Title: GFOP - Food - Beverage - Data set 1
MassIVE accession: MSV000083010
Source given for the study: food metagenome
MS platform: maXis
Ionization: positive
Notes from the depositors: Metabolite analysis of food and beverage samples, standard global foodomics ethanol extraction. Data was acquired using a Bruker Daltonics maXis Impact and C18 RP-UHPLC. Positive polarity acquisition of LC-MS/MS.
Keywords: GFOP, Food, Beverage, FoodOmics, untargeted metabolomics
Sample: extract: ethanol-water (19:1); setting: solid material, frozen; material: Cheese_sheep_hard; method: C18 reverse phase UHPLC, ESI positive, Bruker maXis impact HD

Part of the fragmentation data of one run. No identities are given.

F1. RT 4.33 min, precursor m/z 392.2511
> 20 %: 86.0963; 120.0790
5–20 %: 121.0832; 136.0757; 233.1627; 245.1829
≤ 5 %: 87.1026; 120.0401; 249.1569; 277.1495

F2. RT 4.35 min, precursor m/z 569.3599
> 20 %: 200.1373; 228.1320; 229.1519
5–20 %: 86.0961; 155.1162; 183.1106; 201.1401; 230.1550; 341.2151; 342.2325

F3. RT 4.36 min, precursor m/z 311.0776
> 20 %: 108.0436; 156.0101; 156.0751; 311.0773
5–20 %: 92.0490; 154.0594; 155.0677; 173.0567; 218.0204; 245.1007

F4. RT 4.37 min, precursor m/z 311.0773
> 20 %: 92.0489; 108.0435; 156.0095; 156.0748
5–20 %: 154.0594; 155.0673; 157.0776; 218.0203; 245.1002; 311.0776

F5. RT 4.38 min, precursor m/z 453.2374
> 20 %: 70.0657; 120.0793; 217.1310; 219.1457; 239.1474; 245.1117; 247.1409; 265.1621; 313.1944; 314.1924

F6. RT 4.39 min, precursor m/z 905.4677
> 20 %: 245.1108; 247.1416; 346.2093; 489.2293; 560.2658; 905.4659
5–20 %: 246.1147; 417.2458; 490.2322; 661.3636

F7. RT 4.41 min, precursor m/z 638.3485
> 20 %: 136.0739; 185.1628; 263.1359; 426.1982
5–20 %: 213.1573; 233.1260; 261.1197; 264.1393; 427.2007
≤ 5 %: 70.0655

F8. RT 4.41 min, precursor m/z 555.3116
> 20 %: 86.0960; 120.0793; 233.1625; 261.1569; 295.1618
5–20 %: 121.0834; 182.0790; 199.1783; 234.1661; 262.1585

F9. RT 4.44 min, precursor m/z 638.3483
> 20 %: 136.0733; 213.1571; 263.1356
5–20 %: 169.1326; 185.1626; 246.1421; 264.1397; 338.1287; 426.1973; 461.2632

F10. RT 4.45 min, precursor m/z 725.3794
> 20 %: 201.1211; 263.1359; 300.1886; 426.1976
5–20 %: 136.0737; 173.1266; 264.1384; 301.1915; 427.2022; 463.2502

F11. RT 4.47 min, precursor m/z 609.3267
> 20 %: 230.1106
5–20 %: 136.0745; 185.1629; 213.0842; 213.1582; 217.1304; 231.1146; 346.1718; 403.1940; 585.3342

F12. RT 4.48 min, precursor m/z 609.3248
> 20 %: 230.1107
5–20 %: 136.0743; 185.1628; 213.0848; 213.1575; 217.1310; 231.1131; 245.1255; 403.1928; 585.3322

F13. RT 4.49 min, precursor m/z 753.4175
> 20 %: 169.1317; 197.1259; 229.1518; 230.1109; 258.1056; 624.8700; 625.3701; 744.4122; 744.9163; 753.4187

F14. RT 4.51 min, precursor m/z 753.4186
> 20 %: 169.1314; 197.1262; 229.1514; 230.1113; 240.0947; 258.1056; 624.8697; 625.3716; 744.4130; 753.4169

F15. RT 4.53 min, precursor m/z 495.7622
> 20 %: 116.0690; 136.0733; 183.1456; 217.1306; 235.1408; 239.1475; 265.1645; 313.6877; 327.6851; 403.1931

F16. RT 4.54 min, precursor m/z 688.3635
> 20 %: 169.1315; 197.1263; 229.1516; 338.1313; 409.2029; 437.1986
5–20 %: 116.0688; 339.1323; 438.2000; 568.3284

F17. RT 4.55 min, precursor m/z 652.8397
> 20 %: 201.1205; 230.1100
5–20 %: 136.0758; 173.1243; 183.1464; 213.0847; 231.1130; 245.1257; 300.1889; 403.1872

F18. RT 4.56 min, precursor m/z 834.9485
> 20 %: 136.0739; 169.1315; 181.0950; 197.1259; 229.1517; 292.1255; 421.1670; 624.8690; 625.3705; 834.9485

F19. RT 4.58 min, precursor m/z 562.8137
> 20 %: 136.0735; 181.0935; 229.1510; 245.1097
5–20 %: 70.0654; 147.0430; 169.1307; 171.1478; 199.1423; 292.1254

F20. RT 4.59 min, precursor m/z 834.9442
> 20 %: 136.0732; 169.1306; 181.0938; 197.1250; 229.1505; 292.1237; 421.1639; 624.8655; 625.3679; 834.9448

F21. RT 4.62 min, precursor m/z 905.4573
> 20 %: 227.0977; 326.1637; 491.2395; 492.2426; 735.3551; 736.3581; 905.4567
5–20 %: 217.1284; 570.2796; 740.3808

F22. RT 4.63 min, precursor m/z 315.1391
> 20 %: 120.0775; 149.0568; 221.0899; 230.0933
5–20 %: 72.0809; 103.0489; 228.0965; 244.0877; 257.0711; 301.0802

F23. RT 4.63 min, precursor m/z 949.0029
> 20 %: 136.0725; 181.0926; 246.1382; 258.1009; 292.1232; 421.1640; 456.2711; 730.3572; 738.4225; 949.0026

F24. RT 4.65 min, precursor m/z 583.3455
> 20 %: 70.0649; 86.0953; 183.1449; 211.1391; 313.6853; 342.1911; 342.2308; 398.7382; 461.2578; 461.7610

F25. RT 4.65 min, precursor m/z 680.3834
> 20 %: 229.1493; 311.1643; 339.1595
5–20 %: 86.0952; 226.0776; 230.1521; 294.1385; 312.1707; 424.2479; 452.2405

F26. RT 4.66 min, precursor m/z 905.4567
> 20 %: 227.0978; 326.1634; 491.2395; 492.2434; 735.3547; 736.3603; 905.4563
5–20 %: 245.1223; 471.2122; 570.2789

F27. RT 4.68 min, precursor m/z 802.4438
> 20 %: 197.1247; 226.1505; 230.1082; 296.1898; 331.1535; 395.2557; 471.3194; 583.3088
5–20 %: 119.0783; 455.2540

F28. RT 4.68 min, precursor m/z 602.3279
> 20 %: 86.0943; 120.0776; 230.1107; 245.1805; 293.1558; 371.1800; 403.1693; 406.6986; 471.3190; 585.2988

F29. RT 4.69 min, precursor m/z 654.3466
> 20 %: 651.8512; 652.3538
5–20 %: 120.0779; 185.1595; 219.1445; 467.2408; 586.8010; 598.3169; 643.3406; 643.8467

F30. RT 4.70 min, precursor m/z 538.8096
> 20 %: 86.0949; 129.0994; 136.0728; 193.0929; 221.0862; 258.1033; 260.1913; 371.1842
5–20 %: 240.0935; 243.1285
